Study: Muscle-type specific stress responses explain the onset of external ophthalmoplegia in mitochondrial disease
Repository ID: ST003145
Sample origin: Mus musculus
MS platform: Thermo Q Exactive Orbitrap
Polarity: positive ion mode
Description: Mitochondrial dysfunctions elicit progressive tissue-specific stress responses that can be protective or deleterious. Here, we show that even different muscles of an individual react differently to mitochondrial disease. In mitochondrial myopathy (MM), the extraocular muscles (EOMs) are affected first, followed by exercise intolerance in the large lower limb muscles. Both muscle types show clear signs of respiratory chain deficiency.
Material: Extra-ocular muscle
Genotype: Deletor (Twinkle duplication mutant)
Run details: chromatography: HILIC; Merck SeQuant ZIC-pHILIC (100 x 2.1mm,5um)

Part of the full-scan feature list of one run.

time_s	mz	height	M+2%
179	177.102	2.9e5	-
180	129.091	1.7e6	-
180	148.043	5.5e5	-
180	187.042	5.5e5	-
180	163.096	4.2e5	-
181	221.170	2.2e6	-
181	210.149	1.1e6	-
181	376.342	3.7e5	-
181	359.315	3.1e5	-
181	300.119	2.0e5	-
181	211.169	1.9e5	-
183	401.177	6.6e5	-
183	355.368	5.1e5	-
183	148.060	4.5e5	-
183	75.044	3.5e5	-
183	148.076	3.0e5	-
183	138.066	2.9e5	-
183	219.174	2.5e5	-
183	313.273	2.2e5	-
183	86.096	1.9e5	-
183	101.079	1.9e5	-
183	275.142	1.8e5	-
184	160.076	5.1e5	-
184	197.153	2.4e5	-
184	419.315	2.2e5	-
184	158.096	2.0e5	-
185	144.982	6.4e5	-
185	123.117	3.0e5	-
185	123.057	2.9e5	-
185	336.156	2.9e5	-
185	336.201	2.6e5	-
185	60.045	2.5e5	-
185	67.054	1.9e5	-
186	59.061	2.1e6	-
186	102.091	2.0e6	-
186	74.060	1.6e6	-
186	176.092	9.1e5	-
186	93.055	8.3e5	-
186	81.045	6.4e5	-
186	158.154	6.2e5	-
